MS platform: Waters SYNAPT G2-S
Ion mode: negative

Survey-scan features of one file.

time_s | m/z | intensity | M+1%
96 | 128.034 | 2.1e3 | -
96 | 363.085 | 5.1e2 | -
96 | 233.101 | 4.8e2 | -
96 | 272.991 | 4.2e2 | -
97 | 189.039 | 4.4e3 | -
97 | 265.090 | 4.0e3 | -
97 | 452.077 | 3.6e3 | 21
97 | 267.071 | 3.2e3 | -
97 | 211.071 | 2.4e3 | -
97 | 160.039 | 1.9e3 | -
97 | 232.081 | 1.4e3 | -
97 | 239.995 | 9.2e2 | -
97 | 418.123 | 8.5e2 | -
97 | 141.018 | 5.8e2 | -
97 | 323.094 | 5.6e2 | -
98 | 302.079 | 1.8e3 | -
98 | 320.089 | 1.5e3 | -
98 | 241.045 | 1.5e3 | -
98 | 121.030 | 1.5e3 | -
98 | 204.086 | 1.1e3 | -
98 | 445.130 | 8.1e2 | -
98 | 179.055 | 6.7e2 | -
98 | 757.240 | 6.1e2 | -
98 | 379.029 | 5.6e2 | -
98 | 306.116 | 5.0e2 | -
98 | 196.059 | 4.6e2 | -
98 | 387.087 | 3.8e2 | -
98 | 317.085 | 3.8e2 | -
98 | 247.080 | 3.7e2 | -
99 | 305.042 | 3.8e3 | -
99 | 250.073 | 3.8e3 | -
99 | 347.095 | 3.2e3 | -
99 | 143.034 | 3.0e3 | -
99 | 309.009 | 2.0e3 | -
99 | 281.123 | 1.8e3 | -
99 | 435.072 | 1.7e3 | -
99 | 340.065 | 1.7e3 | -
99 | 413.161 | 1.1e3 | -
99 | 321.074 | 1.1e3 | -
99 | 183.076 | 9.4e2 | -
99 | 335.094 | 9.1e2 | -
99 | 200.055 | 8.8e2 | -
99 | 299.123 | 8.4e2 | -
99 | 242.064 | 7.0e2 | -
99 | 203.055 | 5.7e2 | -
99 | 156.066 | 5.2e2 | -
99 | 285.106 | 4.6e2 | -
99 | 375.126 | 4.5e2 | -
101 | 273.059 | 4.0e3 | -
101 | 213.039 | 1.1e3 | -
101 | 299.035 | 6.7e2 | -
101 | 369.040 | 5.9e2 | -
101 | 145.014 | 5.8e2 | -
101 | 335.052 | 4.7e2 | -
101 | 521.101 | 3.8e2 | -
102 | 323.036 | 3.9e3 | -
102 | 419.114 | 3.7e3 | -
102 | 243.990 | 3.0e3 | -
102 | 288.016 | 2.7e3 | -
102 | 296.098 | 2.5e3 | -
102 | 115.039 | 2.3e3 | -
102 | 239.055 | 2.2e3 | -
102 | 262.001 | 1.7e3 | -
102 | 254.980 | 1.6e3 | -
102 | 415.083 | 1.6e3 | -
102 | 283.042 | 1.2e3 | -
102 | 417.098 | 9.9e2 | -
103 | 471.156 | 3.6e3 | -
103 | 252.086 | 3.4e3 | -
103 | 214.070 | 3.4e3 | -
103 | 293.085 | 2.6e3 | -
103 | 247.075 | 2.2e3 | -
103 | 342.079 | 2.2e3 | -
103 | 243.133 | 2.2e3 | -
103 | 129.055 | 2.0e3 | -
103 | 390.076 | 1.8e3 | -
103 | 227.065 | 1.7e3 | -
103 | 260.021 | 1.6e3 | -
103 | 384.093 | 1.2e3 | -
103 | 340.101 | 1.2e3 | -
103 | 228.086 | 1.2e3 | -
103 | 289.138 | 1.1e3 | -
103 | 377.104 | 1.0e3 | -
103 | 187.060 | 9.8e2 | -
103 | 302.132 | 9.5e2 | -
103 | 211.060 | 9.4e2 | -
103 | 505.111 | 9.1e2 | -
103 | 287.032 | 9.0e2 | -
103 | 169.013 | 8.9e2 | -
103 | 101.060 | 8.9e2 | -
103 | 267.096 | 7.3e2 | -
103 | 300.154 | 4.8e2 | -
103 | 193.016 | 4.3e2 | -
104 | 142.050 | 3.3e3 | -
104 | 352.110 | 3.1e3 | -
104 | 173.008 | 2.8e3 | -
104 | 245.112 | 2.3e3 | -
104 | 103.003 | 2.1e3 | -
104 | 117.019 | 1.6e3 | -
104 | 246.006 | 1.5e3 | -
